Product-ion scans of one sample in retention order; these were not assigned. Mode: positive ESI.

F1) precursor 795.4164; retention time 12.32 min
-----
110.9524/1
392.3445/1
573.0217/1
675.4615/2
676.4618/2
679.4589/1
795.4120/100
-----

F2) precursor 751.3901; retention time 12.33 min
-----
79.9485/1
112.9337/1
161.1593/1
347.6771/1
354.8304/1
446.8767/1
534.0002/1
631.4363/5
632.4454/2
682.8682/1
751.3885/100
-----

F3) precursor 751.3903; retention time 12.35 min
-----
631.4363/3
644.9854/1
697.1389/1
751.3881/100
-----

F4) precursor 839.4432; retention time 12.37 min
-----
73.8888/1
270.8670/1
323.0905/1
331.8100/1
392.9058/1
413.4287/1
584.4559/1
621.6890/1
667.5164/1
719.4779/1
732.6140/1
839.4370/100
-----

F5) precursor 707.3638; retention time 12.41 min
-----
109.1327/1
143.0950/1
172.0632/1
217.8422/1
228.7840/1
498.8362/1
529.3004/1
587.4111/2
588.4103/1
648.2241/1
707.3539/100
-----

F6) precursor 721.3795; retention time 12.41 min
-----
65.0788/30
73.0518/34
88.8700/29
304.7572/33
397.2694/100
440.1534/28
459.2026/39
516.4594/30
555.9780/29
559.7883/32
601.4184/95
608.7650/30
631.6410/33
709.7920/28
-----

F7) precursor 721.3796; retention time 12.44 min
-----
56.9567/29
202.8304/31
351.1413/32
397.2687/100
425.2624/42
485.8855/34
601.4189/89
602.4257/55
651.3533/35
-----

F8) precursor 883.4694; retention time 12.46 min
-----
73.9822/1
97.9919/1
105.0122/1
112.9646/1
198.8679/1
235.8893/1
327.2712/1
354.2281/1
387.7719/1
428.1232/1
631.2986/1
737.4896/1
750.1217/1
883.4619/100
-----

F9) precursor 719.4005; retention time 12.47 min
-----
76.0508/32
83.0769/30
94.0296/32
177.8161/36
196.0144/28
237.2501/32
292.8555/30
357.1479/34
388.4549/34
414.2035/30
428.4257/33
484.7857/28
599.4431/100
649.4216/35
-----

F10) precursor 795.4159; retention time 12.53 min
-----
143.8609/1
198.9730/1
269.2721/1
433.1329/1
515.0200/1
584.0288/1
585.1183/1
675.4626/2
705.5729/1
737.4670/1
795.4125/100
-----

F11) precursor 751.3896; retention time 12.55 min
-----
380.6927/1
631.4390/2
632.4282/1
677.4888/1
751.3860/100
-----

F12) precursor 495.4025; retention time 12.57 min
-----
80.9418/1
89.0592/1
96.9077/1
98.9940/1
113.8847/1
125.8779/1
129.8879/1
134.9376/1
224.0996/1
332.3222/1
410.9603/1
437.2332/2
495.3999/100
-----

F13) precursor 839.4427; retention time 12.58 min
-----
74.9915/1
83.9036/1
122.0239/1
135.0405/1
184.1090/1
251.9013/1
437.4610/1
468.0556/1
607.3849/1
719.4854/1
747.1661/1
806.3625/1
835.9132/1
839.4371/100
-----

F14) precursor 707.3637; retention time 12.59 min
-----
113.8545/18
189.9077/15
199.8253/15
204.9834/16
216.1066/16
319.2216/29
347.7799/15
513.5557/16
526.2150/22
530.0921/17
587.4134/100
-----

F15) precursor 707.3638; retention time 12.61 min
-----
51.9444/19
66.9363/19
96.1183/20
196.1143/21
207.8191/23
314.1224/22
319.2221/26
493.3121/29
587.4042/100
-----

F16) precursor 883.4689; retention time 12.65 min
-----
87.0065/1
117.8956/1
132.9057/1
156.9650/1
162.9073/1
232.2856/1
258.3129/2
273.9003/1
303.2933/1
332.1827/1
424.2757/2
510.4845/1
763.5047/3
883.4619/100
-----

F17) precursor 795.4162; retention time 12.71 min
-----
58.0546/1
198.9735/2
302.8080/1
325.8744/1
338.6529/1
345.1982/1
382.2343/1
478.8029/1
675.4581/3
676.4590/1
795.4117/100
-----

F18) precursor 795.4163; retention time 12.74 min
-----
90.0290/1
113.8634/1
126.8339/1
148.8433/1
198.9739/3
213.7756/1
267.1498/1
408.4922/1
509.4428/1
669.7519/1
675.4519/2
771.5763/1
787.1606/1
795.4116/100
-----

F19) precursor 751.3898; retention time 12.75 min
-----
83.9988/1
170.9195/1
196.0183/1
322.9603/1
325.8550/1
338.0525/1
375.3514/1
471.1579/1
575.7128/1
631.4339/3
632.4280/1
726.1755/1
729.5001/1
751.3867/100
-----

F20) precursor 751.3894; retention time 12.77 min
-----
91.0391/1
99.0651/1
102.9361/1
115.0289/1
139.8717/1
158.9027/1
163.8428/1
166.1668/1
265.2073/1
353.7515/1
595.5383/1
631.4238/2
724.6719/1
751.3869/100
-----

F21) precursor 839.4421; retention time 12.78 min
-----
77.9537/1
157.9823/1
195.0157/1
292.2224/1
351.9504/1
385.9485/1
442.1693/1
525.7217/1
620.9188/1
719.4737/2
770.0482/1
789.3797/1
796.3202/1
839.4369/100
-----

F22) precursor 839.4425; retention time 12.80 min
-----
52.9657/1
61.9531/1
94.8570/1
159.8079/1
181.9158/1
201.8929/1
222.2527/1
430.0115/1
484.2578/1
651.8257/1
719.4871/2
720.4894/1
760.8543/1
839.4372/100
-----

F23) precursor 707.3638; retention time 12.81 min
-----
84.0803/3
206.8539/1
220.1592/1
244.9341/1
293.8938/1
309.2766/1
315.8638/1
427.3875/2
464.3438/1
587.4058/3
587.7737/1
588.4073/1
701.0712/1
707.3602/100
-----

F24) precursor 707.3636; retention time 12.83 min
-----
149.9835/1
151.0821/1
309.2780/1
319.2221/1
321.1420/1
367.2684/1
376.8170/1
379.8127/1
418.2448/1
427.3890/1
468.8248/1
587.4112/3
619.0543/1
707.3602/100
-----

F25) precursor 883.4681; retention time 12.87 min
-----
59.9852/2
95.9439/2
101.0527/2
185.0191/2
255.7709/2
297.3050/2
339.9666/2
345.0993/2
391.1396/2
695.9146/2
708.9357/2
726.2242/2
864.5746/3
883.4612/100
-----

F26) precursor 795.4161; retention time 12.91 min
-----
86.8619/1
133.9096/1
198.9750/4
221.8703/1
259.0585/1
274.0518/1
303.8443/1
361.2656/1
457.1988/1
639.2286/1
675.4518/2
744.1664/1
780.1321/1
795.4119/100
-----

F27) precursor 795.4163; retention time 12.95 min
-----
60.9012/1
61.9019/1
76.9576/1
117.0538/1
129.1153/1
198.9736/4
218.0375/1
240.8295/1
262.0716/1
271.2437/1
535.2936/1
675.4556/2
750.5184/1
795.4121/100
-----

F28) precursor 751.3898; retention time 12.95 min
-----
54.0249/1
64.0371/1
67.8864/1
82.9360/1
88.1248/1
89.9758/1
196.0184/1
370.2974/1
440.9624/1
631.4335/3
632.4394/1
693.5623/1
747.8969/1
751.3868/100
-----

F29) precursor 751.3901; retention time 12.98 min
-----
65.9525/1
139.0976/1
164.1382/1
181.2274/1
311.2957/1
359.0099/1
374.1049/1
398.1382/1
414.3973/1
469.3304/1
554.2950/1
631.4368/2
722.5239/1
751.3873/100
-----

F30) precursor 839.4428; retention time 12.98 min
-----
90.9300/1
119.0812/1
146.0634/1
186.0646/1
194.8461/1
196.0137/1
418.3719/1
504.3022/1
545.3696/1
627.2391/2
666.6592/1
719.4796/2
752.5636/1
839.4366/100
-----

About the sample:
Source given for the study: environmental samples
MS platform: LTQ Orbitrap Elite
Method: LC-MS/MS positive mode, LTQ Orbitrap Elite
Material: seawater or river water
Setting: river water (Tijuana River)
Latitude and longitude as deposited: 32.55 N, 117.08 W
Extract: PPL solid-phase extraction
Site: Tijuana River
Data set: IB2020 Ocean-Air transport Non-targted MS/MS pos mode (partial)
